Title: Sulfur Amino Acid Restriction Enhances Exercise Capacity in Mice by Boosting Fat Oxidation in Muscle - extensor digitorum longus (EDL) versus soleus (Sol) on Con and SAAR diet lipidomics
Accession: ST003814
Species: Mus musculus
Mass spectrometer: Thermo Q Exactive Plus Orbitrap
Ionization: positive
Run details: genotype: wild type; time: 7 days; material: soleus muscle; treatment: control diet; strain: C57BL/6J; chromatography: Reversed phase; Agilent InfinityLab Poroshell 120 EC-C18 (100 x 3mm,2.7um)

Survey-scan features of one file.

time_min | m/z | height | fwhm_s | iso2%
10.41 | 370.331 | 5.4e4 | 10 | -
10.43 | 346.273 | 9.6e4 | 9 | -
10.43 | 363.325 | 5.8e4 | 81 | -
10.45 | 433.291 | 4.1e5 | 13 | -
10.45 | 351.229 | 1.2e5 | 9 | -
10.48 | 715.633 | 3.6e5 | 13 | 13
10.48 | 737.615 | 7.5e4 | 9 | -
10.48 | 814.738 | 6.5e4 | 11 | -
10.50 | 305.244 | 1.2e5 | 7 | -
10.50 | 674.287 | 7.2e4 | 7 | -
10.50 | 417.335 | 6.2e4 | 13 | -
10.50 | 762.231 | 5.2e4 | 6 | -
10.53 | 707.168 | 5.1e4 | 6 | -
10.55 | 485.431 | 2.0e5 | 9 | -
10.55 | 730.243 | 1.7e5 | 9 | 42
10.55 | 285.221 | 1.7e5 | 11 | -
10.55 | 431.384 | 1.1e5 | 9 | -
10.55 | 784.291 | 1.1e5 | 9 | -
10.55 | 758.276 | 8.7e4 | 6 | -
10.55 | 743.239 | 8.5e4 | 9 | -
10.55 | 473.431 | 8.1e4 | 6 | -
10.57 | 796.785 | 1.5e5 | 10 | -
10.57 | 519.138 | 1.3e5 | 10 | -
10.57 | 371.101 | 1.2e5 | 10 | -
10.57 | 408.308 | 1.1e5 | 9 | -
10.57 | 346.294 | 6.7e4 | 7 | -
10.60 | 425.289 | 2.6e5 | 10 | -
10.60 | 436.399 | 1.7e5 | 9 | -
10.60 | 405.224 | 1.2e5 | 10 | -
10.60 | 383.242 | 1.1e5 | 9 | -
10.60 | 399.325 | 9.8e4 | 17 | -
10.60 | 407.279 | 8.2e4 | 9 | -
10.60 | 306.276 | 7.4e4 | 9 | -
10.60 | 365.232 | 7.3e4 | 9 | -
10.60 | 419.372 | 6.4e4 | 9 | -
10.60 | 820.519 | 6.1e4 | 7 | -
10.60 | 540.498 | 6.1e4 | 23 | -
10.60 | 538.917 | 5.2e4 | 24 | -
10.60 | 299.257 | 5.2e4 | 9 | -
10.62 | 445.119 | 2.2e5 | 11 | 20
10.62 | 774.514 | 2.0e5 | 10 | -
10.62 | 593.942 | 1.7e5 | 169 | -
10.62 | 533.884 | 1.1e5 | 50 | -
10.62 | 688.499 | 7.4e4 | 11 | -
10.62 | 779.470 | 7.0e4 | 9 | -
10.62 | 535.919 | 5.1e4 | 71 | -
10.65 | 522.204 | 2.3e5 | 9 | -
10.65 | 334.310 | 1.6e5 | 17 | -
10.65 | 539.883 | 8.6e4 | 219 | -
10.67 | 828.754 | 5.2e5 | 11 | -
10.67 | 787.702 | 2.8e5 | 14 | -
10.67 | 830.771 | 2.6e5 | 16 | 17
10.67 | 473.281 | 1.6e5 | 9 | -
10.67 | 846.764 | 1.1e5 | 11 | -
10.67 | 825.718 | 8.4e4 | 13 | -
10.67 | 400.378 | 7.1e4 | 13 | -
10.67 | 691.979 | 6.6e4 | 121 | -
10.69 | 560.386 | 9.8e4 | 9 | -
10.69 | 614.142 | 6.2e4 | 7 | -
10.72 | 395.388 | 1.5e5 | 11 | -
10.72 | 375.325 | 1.4e5 | 84 | -
10.72 | 500.430 | 7.1e4 | 23 | -
10.74 | 701.204 | 7.6e4 | 9 | -
10.74 | 305.247 | 6.7e4 | 57 | -
10.74 | 367.335 | 5.3e4 | 6 | -
10.79 | 298.310 | 6.5e4 | 7 | -
10.81 | 267.268 | 1.3e5 | 11 | -
10.81 | 293.283 | 1.3e5 | 11 | -
10.81 | 285.278 | 8.7e4 | 8 | -
10.81 | 392.372 | 5.5e4 | 7 | -
10.84 | 790.558 | 1.2e5 | 18 | -
10.84 | 376.341 | 1.1e5 | 8 | -
10.84 | 547.402 | 8.6e4 | 13 | -
10.84 | 339.325 | 7.4e4 | 31 | -
10.84 | 375.346 | 7.0e4 | 7 | -
10.84 | 397.271 | 6.3e4 | 8 | -
10.84 | 345.335 | 5.3e4 | 6 | -
10.86 | 474.313 | 4.5e5 | 10 | 15
10.86 | 561.417 | 1.7e5 | 10 | -
10.86 | 573.417 | 1.4e5 | 7 | -
10.86 | 363.252 | 1.1e5 | 26 | -
10.86 | 407.293 | 7.7e4 | 8 | -
10.86 | 519.371 | 6.2e4 | 10 | -
10.86 | 432.295 | 5.7e4 | 67 | -
10.86 | 591.429 | 5.5e4 | 24 | -
10.86 | 416.263 | 5.5e4 | 48 | -
10.86 | 283.114 | 5.4e4 | 14 | -
10.88 | 363.156 | 2.2e5 | 124 | -
10.88 | 293.208 | 1.1e5 | 14 | -
10.88 | 500.336 | 9.7e4 | 13 | -
10.88 | 339.141 | 7.6e4 | 16 | -
10.88 | 496.295 | 7.4e4 | 6 | -
10.88 | 448.290 | 6.4e4 | 145 | -
10.88 | 297.130 | 6.4e4 | 30 | -
10.88 | 371.326 | 6.1e4 | 77 | -
10.88 | 416.336 | 5.9e4 | 8 | -
10.88 | 341.174 | 5.5e4 | 43 | -
10.88 | 719.620 | 5.3e4 | 64 | -
10.88 | 311.146 | 5.2e4 | 77 | -
10.91 | 666.600 | 2.3e5 | 38 | -
10.91 | 794.155 | 2.1e5 | 10 | -
10.91 | 423.322 | 2.1e5 | 8 | -
10.91 | 301.211 | 1.1e5 | 8 | -
10.91 | 619.917 | 1.1e5 | 18 | -
10.91 | 560.394 | 9.8e4 | 8 | -
10.91 | 734.096 | 9.8e4 | 10 | -
10.91 | 402.336 | 8.9e4 | 13 | -
10.91 | 531.271 | 7.9e4 | 31 | -
10.91 | 423.177 | 7.3e4 | 26 | -
10.91 | 816.136 | 7.0e4 | 6 | -
10.91 | 366.097 | 6.3e4 | 7 | -
10.91 | 827.697 | 5.6e4 | 8 | -
10.91 | 425.214 | 5.2e4 | 16 | -
10.91 | 490.301 | 5.1e4 | 28 | -
10.93 | 271.241 | 1.7e5 | 10 | -
10.93 | 705.634 | 1.2e5 | 24 | -
10.93 | 295.115 | 9.0e4 | 20 | -
10.93 | 323.146 | 8.9e4 | 31 | -
10.93 | 432.331 | 7.6e4 | 10 | -
10.93 | 418.279 | 7.2e4 | 47 | -
10.93 | 406.310 | 6.5e4 | 7 | -
10.93 | 282.221 | 6.4e4 | 21 | -
10.93 | 506.347 | 5.9e4 | 21 | -
10.93 | 353.156 | 5.7e4 | 11 | -
10.93 | 448.253 | 5.5e4 | 21 | -
10.93 | 674.288 | 5.4e4 | 48 | -
10.93 | 281.099 | 5.1e4 | 10 | -
10.95 | 315.231 | 1.4e5 | 10 | -
10.95 | 964.613 | 7.2e4 | 6 | -
10.95 | 453.224 | 5.6e4 | 168 | -
10.95 | 460.290 | 5.1e4 | 67 | -
10.95 | 547.288 | 5.0e4 | 34 | -
10.98 | 478.177 | 6.9e4 | 7 | -
10.98 | 528.410 | 5.4e4 | 84 | -
10.98 | 281.135 | 5.4e4 | 7 | -
10.98 | 462.306 | 5.2e4 | 77 | -
11.00 | 414.430 | 9.1e4 | 10 | -
11.00 | 526.482 | 6.7e4 | 27 | -
11.00 | 371.100 | 6.4e4 | 17 | -
11.02 | 838.558 | 2.5e5 | 14 | -
11.02 | 822.562 | 1.0e5 | 20 | -
11.05 | 423.419 | 7.4e4 | 13 | -
11.05 | 744.660 | 5.9e4 | 38 | -
11.07 | 557.208 | 2.1e5 | 10 | -
11.07 | 799.711 | 5.7e4 | 27 | -
11.07 | 716.627 | 5.6e4 | 7 | -
11.09 | 820.547 | 1.0e5 | 20 | -
11.09 | 377.340 | 9.3e4 | 78 | -
11.09 | 312.325 | 7.2e4 | 11 | -
11.09 | 407.387 | 6.9e4 | 10 | -
11.12 | 529.344 | 2.1e5 | 10 | -
11.14 | 616.448 | 1.0e5 | 9 | -
11.14 | 353.341 | 6.9e4 | 58 | -
11.17 | 354.336 | 5.1e5 | 10 | -
11.17 | 555.889 | 4.3e5 | 178 | -
11.17 | 535.883 | 3.9e5 | 223 | -
11.17 | 358.307 | 3.8e5 | 9 | -
11.17 | 595.941 | 3.1e5 | 217 | -
11.17 | 331.299 | 5.1e4 | 31 | -
11.19 | 319.299 | 2.3e5 | 11 | -
11.19 | 386.380 | 9.9e4 | 14 | -
11.21 | 538.144 | 9.0e4 | 9 | -
11.21 | 521.118 | 5.9e4 | 7 | -
11.21 | 580.433 | 5.8e4 | 7 | -
11.26 | 437.445 | 7.0e4 | 9 | -
11.26 | 821.551 | 5.6e4 | 17 | -
11.26 | 425.446 | 5.1e4 | 7 | -
11.29 | 435.419 | 1.4e5 | 13 | -
11.29 | 311.294 | 1.3e5 | 17 | -
11.29 | 966.629 | 6.5e4 | 9 | -
11.31 | 858.309 | 7.9e4 | 9 | -
11.33 | 804.262 | 1.1e5 | 7 | -
11.33 | 536.540 | 7.5e4 | 7 | -
11.33 | 409.403 | 5.1e4 | 11 | -
11.36 | 454.461 | 3.7e5 | 11 | -
11.36 | 447.430 | 2.3e5 | 10 | 26
11.36 | 433.414 | 1.2e5 | 9 | -
11.36 | 524.540 | 1.1e5 | 9 | -
11.36 | 459.430 | 1.0e5 | 10 | -
11.36 | 459.416 | 1.0e5 | 10 | -
11.36 | 489.427 | 8.0e4 | 9 | -
11.36 | 510.524 | 7.8e4 | 7 | -
11.36 | 382.307 | 7.4e4 | 7 | -
11.38 | 324.325 | 1.2e5 | 10 | -
11.38 | 272.185 | 6.6e4 | 169 | -
11.38 | 482.492 | 6.3e4 | 7 | -
11.40 | 298.310 | 1.8e5 | 9 | -
11.40 | 571.354 | 1.2e5 | 30 | -
11.40 | 524.503 | 1.2e5 | 17 | -
11.40 | 507.476 | 1.2e5 | 14 | -
11.40 | 308.143 | 9.5e4 | 9 | -
11.40 | 629.560 | 8.4e4 | 9 | -
11.40 | 836.542 | 7.1e4 | 13 | -
11.43 | 594.581 | 9.9e4 | 13 | -
11.43 | 580.566 | 5.0e4 | 9 | -
11.45 | 391.035 | 1.9e5 | 10 | -
11.45 | 419.242 | 1.6e5 | 219 | -
11.45 | 448.269 | 8.9e4 | 207 | -
11.45 | 599.941 | 8.3e4 | 97 | -
11.45 | 750.599 | 7.1e4 | 9 | -
